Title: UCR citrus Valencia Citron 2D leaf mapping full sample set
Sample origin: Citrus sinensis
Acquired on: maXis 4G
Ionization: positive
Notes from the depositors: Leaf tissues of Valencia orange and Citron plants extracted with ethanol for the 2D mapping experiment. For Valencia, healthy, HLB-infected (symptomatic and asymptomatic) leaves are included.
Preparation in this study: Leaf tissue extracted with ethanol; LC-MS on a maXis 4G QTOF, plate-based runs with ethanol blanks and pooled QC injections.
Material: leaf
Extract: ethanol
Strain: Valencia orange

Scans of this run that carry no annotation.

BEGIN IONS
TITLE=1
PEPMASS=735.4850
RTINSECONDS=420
101.093 2
117.087 3
269.049 2
291.222 2
419.818 2
437.084 2
446.183 2
446.228 2
481.909 2
593.625 2
641.251 2
732.537 5
733.475 14
735.488 100
END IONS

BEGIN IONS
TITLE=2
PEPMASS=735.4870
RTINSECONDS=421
83.075 1
159.122 2
214.875 1
270.992 1
334.230 2
371.233 1
375.032 1
448.244 2
448.302 1
536.552 1
539.803 1
601.415 1
733.470 8
735.487 100
END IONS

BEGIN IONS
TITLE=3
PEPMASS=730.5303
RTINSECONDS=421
117.092 77
176.120 69
210.924 62
262.930 69
334.831 62
413.072 74
430.275 69
473.830 67
488.473 82
515.541 100
530.566 72
632.912 72
669.053 64
698.332 69
END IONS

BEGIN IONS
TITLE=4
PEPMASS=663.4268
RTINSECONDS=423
147.082 5
178.886 5
213.065 4
331.150 6
332.040 6
416.204 4
488.324 8
494.991 6
526.119 9
562.354 4
625.402 5
661.384 7
661.446 11
663.429 100
END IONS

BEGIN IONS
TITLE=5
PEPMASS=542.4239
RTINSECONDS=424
117.089 100
135.099 20
175.131 60
237.014 22
261.978 26
307.172 21
339.703 22
399.151 23
401.245 20
420.210 40
425.326 22
433.947 40
489.488 22
542.431 62
END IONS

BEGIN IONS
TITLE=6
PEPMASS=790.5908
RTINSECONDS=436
117.086 32
173.114 23
233.178 23
234.178 20
291.212 50
407.182 34
447.314 23
448.310 22
599.417 20
619.405 25
631.188 29
719.473 20
773.558 34
790.595 100
END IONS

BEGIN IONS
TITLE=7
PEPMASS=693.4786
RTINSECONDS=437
147.042 6
364.009 6
424.297 5
550.792 6
558.136 5
604.181 6
612.882 5
642.314 7
669.726 5
677.737 6
689.512 6
691.454 13
691.660 9
693.482 100
END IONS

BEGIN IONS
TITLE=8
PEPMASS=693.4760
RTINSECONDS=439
175.120 2
247.090 2
313.284 2
339.238 3
362.202 3
434.852 2
481.936 2
494.824 2
535.232 3
620.426 2
682.949 2
690.470 2
691.458 12
693.477 100
END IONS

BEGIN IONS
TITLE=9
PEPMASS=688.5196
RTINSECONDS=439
188.899 56
200.073 60
208.900 62
234.171 46
238.116 40
253.939 46
265.028 50
289.105 54
295.071 48
393.168 46
447.202 44
468.074 42
619.585 50
688.519 100
END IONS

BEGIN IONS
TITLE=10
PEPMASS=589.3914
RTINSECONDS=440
126.060 11
181.128 14
212.123 15
227.035 12
249.020 7
285.991 7
430.287 8
436.954 7
451.047 7
452.273 8
456.072 14
503.502 8
533.027 8
589.390 100
END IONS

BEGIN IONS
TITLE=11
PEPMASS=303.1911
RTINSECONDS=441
157.960 9
210.024 9
212.248 13
213.106 10
222.018 9
223.067 16
231.024 9
234.157 10
238.097 9
239.889 11
245.154 12
269.138 11
288.071 10
303.189 100
END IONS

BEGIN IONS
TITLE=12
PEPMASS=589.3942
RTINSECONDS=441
220.943 7
232.901 8
233.065 8
283.206 10
301.030 14
369.394 11
399.724 10
426.188 9
467.244 7
474.451 8
523.127 7
533.235 7
582.488 9
589.391 100
END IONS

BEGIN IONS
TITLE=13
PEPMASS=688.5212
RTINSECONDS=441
99.078 28
118.093 35
234.101 41
243.134 38
265.176 23
301.095 32
342.995 22
385.885 31
419.124 36
531.361 23
595.245 23
616.589 28
627.253 32
688.515 100
END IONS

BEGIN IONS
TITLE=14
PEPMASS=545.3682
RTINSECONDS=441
140.996 4
197.132 5
213.132 5
230.886 4
264.857 5
358.207 6
377.259 4
395.485 6
397.232 4
442.310 10
442.931 4
525.420 4
543.351 8
545.366 100
END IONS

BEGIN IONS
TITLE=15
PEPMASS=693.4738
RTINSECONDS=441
109.052 4
117.069 5
118.989 3
162.028 4
177.091 3
199.024 3
495.395 3
535.992 3
541.093 4
543.994 3
689.535 4
690.488 3
691.461 12
693.472 100
END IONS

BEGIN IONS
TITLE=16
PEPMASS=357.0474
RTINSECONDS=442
91.055 71
95.087 67
109.094 46
113.073 46
114.103 48
263.239 55
311.048 52
322.742 51
324.986 74
341.014 80
342.014 51
344.094 65
348.283 100
355.226 57
END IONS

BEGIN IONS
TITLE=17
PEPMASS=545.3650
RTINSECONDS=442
101.099 5
135.088 7
159.138 5
249.077 7
291.202 6
299.011 5
367.211 7
373.006 5
377.909 6
482.228 5
520.886 4
526.977 5
543.368 7
545.363 100
END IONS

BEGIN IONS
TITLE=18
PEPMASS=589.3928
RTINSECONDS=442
91.055 17
133.086 14
167.070 9
169.105 13
177.057 13
196.017 11
294.999 10
321.967 11
323.973 9
414.988 11
512.222 10
531.294 10
586.222 12
589.392 100
END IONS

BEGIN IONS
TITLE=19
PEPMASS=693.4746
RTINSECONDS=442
117.088 7
211.095 7
234.177 5
269.007 4
311.164 4
409.326 5
435.996 5
504.068 5
554.858 5
556.000 5
641.481 5
674.256 5
691.456 15
693.471 100
END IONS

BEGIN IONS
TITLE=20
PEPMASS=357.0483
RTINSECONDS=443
97.095 22
149.111 24
187.001 24
263.234 33
264.247 24
324.983 33
334.104 26
341.016 70
342.016 29
342.998 87
352.034 23
355.245 33
355.278 27
357.047 100
END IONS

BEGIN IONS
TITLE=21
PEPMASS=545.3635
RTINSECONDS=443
117.086 6
257.168 5
261.162 6
342.887 5
353.052 5
367.178 6
411.940 8
426.263 5
456.103 6
498.487 7
500.146 5
507.490 7
543.344 9
545.368 100
END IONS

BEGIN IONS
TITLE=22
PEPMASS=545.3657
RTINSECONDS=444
185.117 16
245.145 7
293.926 11
294.934 7
398.898 8
435.325 7
452.221 8
453.492 8
461.467 11
497.580 8
498.816 8
500.495 10
543.347 15
545.363 100
END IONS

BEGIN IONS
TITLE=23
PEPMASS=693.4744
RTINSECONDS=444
87.043 5
185.116 5
316.110 8
331.165 5
332.980 7
348.933 9
504.959 6
552.159 5
578.269 7
637.988 5
661.269 7
689.444 5
691.453 6
693.472 100
END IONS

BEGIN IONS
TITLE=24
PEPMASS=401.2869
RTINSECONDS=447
104.030 8
197.094 8
202.106 8
240.960 6
242.967 6
271.236 6
320.956 9
329.191 6
332.884 8
344.159 8
344.987 7
356.105 6
364.138 6
401.287 100
END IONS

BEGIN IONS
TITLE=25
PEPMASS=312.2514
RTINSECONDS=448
89.059 22
107.071 11
109.098 12
113.130 19
121.064 36
141.147 8
174.087 11
183.099 100
184.107 9
225.037 32
282.279 12
288.105 9
291.175 8
301.711 15
END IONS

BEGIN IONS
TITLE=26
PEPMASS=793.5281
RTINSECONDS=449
175.130 2
194.033 2
277.167 3
351.045 3
361.260 2
652.213 2
656.514 2
678.154 3
700.694 2
715.839 3
773.627 2
791.299 2
791.517 4
793.525 100
END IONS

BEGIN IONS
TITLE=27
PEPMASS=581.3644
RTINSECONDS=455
101.095 36
117.088 15
133.079 10
181.015 13
217.189 10
232.087 10
233.176 10
255.933 10
267.138 8
349.184 16
411.352 8
459.221 10
495.459 9
581.370 100
END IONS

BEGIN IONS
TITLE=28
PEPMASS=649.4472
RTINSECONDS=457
161.073 59
219.134 66
230.071 63
274.012 44
301.165 50
362.102 59
453.966 50
512.509 94
563.017 72
566.825 63
570.840 100
607.682 78
646.513 53
646.854 50
END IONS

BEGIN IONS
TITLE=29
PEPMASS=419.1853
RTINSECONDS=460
80.945 6
109.096 9
129.090 8
146.983 7
185.004 8
228.992 10
279.093 7
285.109 11
291.989 8
309.232 7
361.895 7
368.277 10
389.208 5
419.182 100
END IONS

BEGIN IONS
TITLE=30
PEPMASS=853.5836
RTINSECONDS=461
228.901 1
243.942 2
281.125 2
351.269 1
405.185 1
411.305 1
419.189 2
515.327 3
675.974 1
785.248 2
807.999 4
849.607 2
849.658 2
853.584 100
END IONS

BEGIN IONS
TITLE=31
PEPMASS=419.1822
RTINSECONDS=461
99.080 14
175.133 30
223.059 9
262.027 5
267.190 14
289.188 9
295.938 5
311.169 12
319.939 6
324.071 10
351.185 5
391.159 8
416.728 6
419.187 100
END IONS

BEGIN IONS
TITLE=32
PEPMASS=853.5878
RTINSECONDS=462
117.092 1
235.978 1
456.161 1
611.141 2
621.451 1
630.275 1
657.818 1
807.991 3
808.986 1
811.035 1
849.645 3
850.633 3
850.682 2
853.587 100
END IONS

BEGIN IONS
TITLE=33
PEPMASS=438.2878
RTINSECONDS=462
175.128 8
237.165 19
247.095 10
268.998 9
285.181 13
287.815 11
334.724 8
350.972 11
385.225 8
401.919 8
429.734 9
431.729 9
435.774 10
438.288 100
END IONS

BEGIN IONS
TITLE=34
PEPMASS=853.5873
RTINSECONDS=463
117.088 2
129.059 1
281.168 1
292.218 2
391.265 1
412.944 1
421.187 2
443.060 1
621.413 1
778.353 2
807.992 2
808.056 1
851.211 2
853.587 100
END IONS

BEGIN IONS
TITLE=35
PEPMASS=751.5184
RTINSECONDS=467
115.076 4
124.072 3
149.004 4
193.127 4
207.141 3
240.797 4
273.146 4
471.881 5
505.384 5
506.381 5
547.237 4
749.490 7
749.512 8
751.517 100
END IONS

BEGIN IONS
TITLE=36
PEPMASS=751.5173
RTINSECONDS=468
153.080 5
267.151 8
268.150 5
292.212 3
313.282 6
419.141 4
437.181 4
461.301 4
550.253 4
575.317 4
747.607 4
748.650 4
749.492 11
751.516 100
END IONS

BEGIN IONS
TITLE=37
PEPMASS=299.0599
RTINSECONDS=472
149.019 9
153.090 22
171.099 8
181.155 9
197.108 8
225.065 9
230.284 11
233.075 8
267.015 17
275.146 9
281.056 8
283.025 24
284.034 21
299.059 100
END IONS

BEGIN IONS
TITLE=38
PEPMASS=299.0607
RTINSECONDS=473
127.110 3
136.087 2
153.088 9
156.082 3
177.038 3
180.992 2
224.063 3
249.023 2
265.022 5
267.001 2
273.101 3
281.051 11
283.029 13
299.061 100
END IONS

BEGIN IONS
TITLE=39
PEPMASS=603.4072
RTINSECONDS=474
103.038 10
168.921 10
224.985 9
300.052 19
311.109 12
327.057 9
382.065 18
435.223 9
457.017 10
576.826 9
579.731 10
601.223 10
601.392 15
603.404 100
END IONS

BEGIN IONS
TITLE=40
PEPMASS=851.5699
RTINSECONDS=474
117.094 4
137.055 4
145.097 2
245.937 2
387.227 6
444.279 3
469.228 3
492.058 4
499.049 3
691.446 3
807.996 3
848.609 7
849.555 16
851.565 100
END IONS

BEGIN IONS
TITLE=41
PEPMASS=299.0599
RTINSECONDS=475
109.101 6
151.033 7
194.081 7
200.009 8
206.932 7
225.040 13
244.039 6
259.108 10
266.991 14
283.009 7
284.030 9
291.214 7
293.133 9
299.060 100
END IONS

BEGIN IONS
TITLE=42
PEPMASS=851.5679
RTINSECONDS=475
141.090 3
183.116 5
340.866 4
471.425 5
561.368 5
706.333 3
808.009 6
847.643 5
847.739 4
848.547 6
849.490 4
849.547 12
850.042 5
851.572 100
END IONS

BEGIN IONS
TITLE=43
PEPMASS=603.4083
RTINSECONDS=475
212.959 6
220.987 5
260.858 7
277.203 5
328.241 7
399.256 4
418.206 4
440.773 5
474.223 6
501.208 4
502.233 4
548.702 5
558.422 5
603.405 100
END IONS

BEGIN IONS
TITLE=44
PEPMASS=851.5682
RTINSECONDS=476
166.036 3
177.045 3
177.129 3
226.025 3
411.089 3
461.000 3
537.013 3
715.242 4
793.457 4
808.006 7
808.988 4
847.604 5
849.575 5
851.571 100
END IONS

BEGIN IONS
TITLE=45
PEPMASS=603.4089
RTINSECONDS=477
166.948 12
177.056 13
366.267 9
487.197 10
492.249 10
529.328 8
562.375 11
562.978 10
583.092 9
600.219 10
601.310 8
601.423 14
601.772 15
603.406 100
END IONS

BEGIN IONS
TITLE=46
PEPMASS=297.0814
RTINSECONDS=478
194.991 7
207.030 14
225.042 42
229.004 10
248.989 19
265.020 36
266.999 53
267.997 13
281.050 63
282.051 13
283.028 100
284.031 21
285.035 7
297.080 19
END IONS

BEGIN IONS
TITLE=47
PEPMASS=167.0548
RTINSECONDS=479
84.960 8
118.998 6
149.046 37
151.010 12
151.026 7
152.023 7
167.055 100
END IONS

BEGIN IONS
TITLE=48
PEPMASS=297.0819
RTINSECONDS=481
87.042 47
109.101 39
127.113 100
136.122 44
159.093 44
165.127 39
170.910 40
268.001 48
281.054 81
282.065 47
283.031 87
286.908 58
291.240 66
297.081 58
END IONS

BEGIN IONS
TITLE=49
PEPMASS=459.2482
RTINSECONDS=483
79.012 32
81.025 44
87.080 33
148.991 81
179.137 48
213.126 31
225.042 53
321.167 29
331.155 31
336.112 32
337.274 100
368.027 56
371.236 27
434.194 32
END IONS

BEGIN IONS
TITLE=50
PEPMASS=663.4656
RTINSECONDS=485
89.059 5
127.143 4
191.108 5
222.079 5
255.158 5
308.986 5
321.157 4
359.071 5
425.215 6
432.017 4
522.300 6
661.447 21
661.511 6
663.462 100
END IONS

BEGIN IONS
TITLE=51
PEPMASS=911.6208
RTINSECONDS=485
175.130 3
275.018 3
300.869 4
385.992 3
416.237 3
441.100 3
542.490 4
564.811 3
722.598 3
747.533 3
760.818 3
839.066 3
854.600 3
911.628 100
END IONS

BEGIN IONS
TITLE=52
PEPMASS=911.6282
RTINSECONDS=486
117.085 4
227.006 3
253.158 2
292.219 2
313.949 2
320.232 2
447.168 2
462.150 3
465.127 3
622.273 3
681.470 3
871.391 2
908.819 3
911.631 100
END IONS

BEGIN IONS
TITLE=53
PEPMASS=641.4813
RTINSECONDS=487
101.099 18
117.089 99
127.034 13
159.136 29
175.131 43
176.134 14
185.082 13
233.176 15
291.213 13
309.233 14
452.280 16
509.023 13
553.301 22
639.408 100
END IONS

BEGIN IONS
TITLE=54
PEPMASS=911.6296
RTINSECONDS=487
117.092 2
154.021 2
175.121 2
292.208 2
348.097 4
415.922 2
489.305 3
499.147 2
679.660 2
827.983 2
861.544 3
907.675 6
908.696 3
911.627 100
END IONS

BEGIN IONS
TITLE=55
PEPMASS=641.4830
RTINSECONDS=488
77.055 5
99.082 9
101.100 5
117.090 23
135.113 6
159.131 5
159.921 5
175.134 18
298.228 5
371.156 7
419.237 6
553.297 13
581.222 5
639.407 100
END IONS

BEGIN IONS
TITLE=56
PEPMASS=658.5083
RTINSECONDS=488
85.103 33
101.058 27
117.089 100
133.088 41
135.100 30
159.136 26
234.092 29
305.944 32
417.286 26
442.704 28
454.761 27
462.774 38
656.483 29
658.505 52
END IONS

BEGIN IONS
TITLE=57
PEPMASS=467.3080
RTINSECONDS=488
117.091 9
171.032 7
183.046 9
189.009 7
223.149 5
233.185 7
245.101 6
254.075 6
264.032 5
315.086 8
316.114 6
382.184 6
464.811 17
467.307 100
END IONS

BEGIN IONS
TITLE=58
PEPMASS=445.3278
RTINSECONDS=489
101.094 16
117.089 100
118.093 15
137.105 16
146.110 11
175.131 50
183.042 35
201.053 11
233.171 56
291.219 23
387.432 12
405.297 13
422.233 26
445.322 49
END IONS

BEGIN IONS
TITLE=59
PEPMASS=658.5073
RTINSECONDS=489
101.057 28
117.078 28
159.100 24
175.133 100
217.187 26
233.175 31
265.030 25
291.217 23
349.268 24
359.104 26
402.161 27
606.535 25
656.370 23
658.509 79
END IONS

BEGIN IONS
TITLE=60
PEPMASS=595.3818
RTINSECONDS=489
86.095 5
156.109 7
205.003 5
236.053 7
257.082 4
290.977 4
313.175 4
330.326 4
330.885 4
379.182 6
536.807 5
592.448 5
593.802 5
595.378 100
END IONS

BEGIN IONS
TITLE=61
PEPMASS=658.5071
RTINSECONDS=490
87.080 20
117.090 48
175.135 32
196.059 21
217.170 26
234.172 19
318.994 25
345.028 20
407.091 26
450.703 29
503.829 24
655.386 32
656.461 23
658.510 100
END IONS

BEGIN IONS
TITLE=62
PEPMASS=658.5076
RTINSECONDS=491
85.098 52
95.082 65
97.989 48
101.095 56
175.138 73
176.134 44
233.168 44
288.910 44
330.125 50
349.259 63
390.654 81
492.683 75
655.414 56
658.499 100
END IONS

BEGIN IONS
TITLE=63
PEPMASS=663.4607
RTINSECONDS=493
156.027 7
344.119 6
354.715 6
379.009 4
392.996 6
453.171 9
467.101 4
566.252 5
615.184 4
643.262 5
651.786 4
660.555 5
661.039 5
663.462 100
END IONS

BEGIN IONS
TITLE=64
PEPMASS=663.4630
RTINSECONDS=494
81.069 7
96.077 6
145.097 6
203.175 7
233.143 6
337.119 9
385.199 7
432.119 8
485.212 8
558.147 6
574.984 6
660.103 6
660.443 9
663.466 100
END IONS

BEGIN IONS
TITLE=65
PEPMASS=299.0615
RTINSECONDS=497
111.118 7
167.078 9
225.041 8
225.942 6
230.887 7
248.850 6
249.976 5
251.919 5
265.021 7
266.030 6
267.001 5
267.081 5
281.069 7
299.061 100
END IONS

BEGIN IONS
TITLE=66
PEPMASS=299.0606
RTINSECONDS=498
123.117 16
139.106 12
175.981 10
192.111 10
223.045 11
255.208 17
276.903 10
279.239 10
281.250 12
283.035 10
285.038 13
297.136 11
297.233 23
299.059 100
END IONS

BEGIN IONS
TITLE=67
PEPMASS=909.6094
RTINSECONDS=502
139.068 4
159.115 4
229.152 4
258.979 4
336.150 4
382.117 4
458.954 3
611.795 3
739.525 4
787.495 4
905.650 7
906.483 4
907.611 7
909.617 100
END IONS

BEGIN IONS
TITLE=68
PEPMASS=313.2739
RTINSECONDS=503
121.064 11
153.088 68
169.081 18
179.149 13
225.046 13
232.922 13
239.246 23
260.026 14
277.163 11
305.242 11
307.923 11
311.200 13
311.706 12
313.276 100
END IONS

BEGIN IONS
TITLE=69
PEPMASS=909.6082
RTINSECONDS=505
97.062 4
157.083 6
235.052 3
252.896 5
308.092 4
483.193 3
483.244 3
488.782 8
587.324 4
621.651 4
624.157 4
629.469 3
629.572 5
909.610 100
END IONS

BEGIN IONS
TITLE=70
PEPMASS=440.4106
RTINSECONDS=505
81.068 12
95.084 20
98.984 14
125.058 14
183.046 26
226.025 10
240.015 11
257.248 25
283.266 39
313.277 100
314.276 15
340.324 13
359.063 10
440.414 73
END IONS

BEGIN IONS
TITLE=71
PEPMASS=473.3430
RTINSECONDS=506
117.092 3
121.063 4
122.070 5
164.960 4
188.118 4
191.179 4
259.121 4
359.211 4
388.876 5
388.979 3
423.218 5
453.158 4
471.300 2
473.349 100
END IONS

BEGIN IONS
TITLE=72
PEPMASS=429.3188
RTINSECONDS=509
127.070 6
181.990 5
233.191 5
266.042 8
323.920 4
364.258 4
367.949 5
374.206 5
382.928 5
387.230 6
425.736 5
427.204 5
427.414 5
429.317 100
END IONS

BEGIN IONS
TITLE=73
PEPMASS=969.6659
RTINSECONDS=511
149.136 6
169.120 5
173.135 4
332.228 4
335.258 7
455.052 4
467.374 4
470.392 8
481.172 4
505.341 4
521.166 4
625.459 5
965.706 6
969.668 100
END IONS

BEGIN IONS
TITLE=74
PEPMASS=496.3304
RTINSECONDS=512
117.095 5
123.108 5
186.128 10
189.025 7
252.080 6
313.144 6
313.274 8
347.179 6
414.188 6
436.222 10
475.303 6
493.327 10
493.832 9
496.328 100
END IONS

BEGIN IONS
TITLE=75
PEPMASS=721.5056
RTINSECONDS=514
195.106 3
210.977 3
244.869 2
283.099 3
296.833 3
351.139 3
355.221 4
408.319 3
570.818 3
587.862 3
623.207 4
719.444 4
719.498 5
721.507 100
END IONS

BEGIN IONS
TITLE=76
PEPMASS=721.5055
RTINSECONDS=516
118.089 2
171.115 1
175.039 2
175.134 2
263.177 2
317.220 2
447.291 1
497.171 2
500.274 2
511.197 1
603.997 1
703.157 2
718.559 3
721.508 100
END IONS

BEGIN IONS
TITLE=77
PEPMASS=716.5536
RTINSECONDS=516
101.058 33
115.073 33
117.094 58
175.134 84
182.968 29
197.113 24
282.963 23
327.030 34
349.257 24
410.330 24
488.003 25
629.434 26
698.275 30
716.560 100
END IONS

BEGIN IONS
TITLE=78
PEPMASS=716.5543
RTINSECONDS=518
99.079 22
117.090 51
184.983 19
331.153 26
374.058 31
411.914 20
495.174 19
564.251 21
576.444 21
587.404 19
599.688 22
684.201 23
686.110 26
716.561 100
END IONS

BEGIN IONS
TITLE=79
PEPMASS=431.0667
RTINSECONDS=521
91.058 6
225.041 6
273.146 5
314.924 5
326.963 17
344.975 79
345.970 12
346.967 8
415.038 100
415.081 12
416.038 36
417.033 30
418.039 7
429.270 7
END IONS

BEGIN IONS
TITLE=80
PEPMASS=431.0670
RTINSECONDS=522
218.991 6
226.040 6
257.213 6
313.147 7
326.969 13
344.974 36
345.974 15
346.966 9
362.174 9
362.990 9
366.119 6
415.033 100
416.042 19
417.032 18
END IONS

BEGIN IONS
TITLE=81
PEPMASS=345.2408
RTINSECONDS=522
117.089 6
157.019 7
185.111 5
216.996 8
220.995 5
227.029 6
249.190 6
254.930 5
261.187 6
271.157 5
305.132 6
319.232 5
339.297 7
345.237 100
END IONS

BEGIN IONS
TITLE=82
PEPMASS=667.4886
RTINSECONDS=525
91.053 4
146.141 8
220.059 5
229.084 4
345.205 7
345.240 100
346.243 25
346.855 4
434.208 5
565.162 5
615.131 5
653.209 6
664.412 7
664.459 15
END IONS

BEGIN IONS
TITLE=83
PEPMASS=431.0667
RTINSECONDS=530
91.057 21
311.257 9
311.295 91
312.304 10
326.967 22
327.969 13
344.976 90
345.977 18
346.969 18
347.965 10
362.992 15
415.035 100
416.042 21
417.033 26
END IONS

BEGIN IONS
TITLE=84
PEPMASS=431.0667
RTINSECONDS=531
91.056 21
141.018 7
311.293 39
326.971 17
327.978 6
344.917 8
344.976 100
345.976 35
347.002 11
347.970 9
375.171 9
415.033 65
416.036 49
417.035 29
END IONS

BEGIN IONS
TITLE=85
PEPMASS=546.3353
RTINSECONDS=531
263.045 50
319.109 47
320.114 10
375.173 100
376.179 17
377.181 8
431.232 32
432.236 11
432.732 6
433.248 7
487.297 42
488.302 24
509.279 19
543.344 6
END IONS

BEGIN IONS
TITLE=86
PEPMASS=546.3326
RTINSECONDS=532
140.069 8
263.042 35
264.053 12
319.109 37
320.107 20
375.125 8
375.171 69
376.167 23
431.230 44
432.233 19
457.142 7
487.296 100
488.303 16
509.283 26
END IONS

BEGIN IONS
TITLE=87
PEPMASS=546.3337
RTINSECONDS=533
263.045 40
264.046 10
319.111 38
320.108 11
375.120 9
375.171 100
376.176 37
377.177 16
431.232 43
432.234 35
487.294 64
488.299 33
509.286 36
543.370 9
END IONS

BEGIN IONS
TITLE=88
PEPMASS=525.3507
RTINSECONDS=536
81.030 9
123.011 7
160.120 7
263.017 7
319.118 12
337.200 8
347.167 10
350.111 9
372.254 7
394.803 7
522.347 10
523.290 7
523.821 6
525.349 100
END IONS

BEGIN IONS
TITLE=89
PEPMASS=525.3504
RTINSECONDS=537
203.108 11
273.159 6
290.214 6
302.204 6
406.759 7
430.220 6
458.806 7
463.181 7
467.225 6
478.242 8
522.329 8
522.850 16
523.115 6
525.347 100
END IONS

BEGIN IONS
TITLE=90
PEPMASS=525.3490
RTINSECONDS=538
80.946 6
81.032 5
99.081 8
115.072 7
134.011 6
176.152 5
186.120 6
213.093 6
263.048 5
271.122 6
376.166 8
518.241 6
519.281 7
525.353 100
END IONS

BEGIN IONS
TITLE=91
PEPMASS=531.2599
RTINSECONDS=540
159.116 5
272.160 7
285.178 5
286.055 6
301.066 5
303.161 6
335.245 7
375.170 5
417.260 8
440.105 5
512.166 5
516.235 7
529.374 5
531.259 100
END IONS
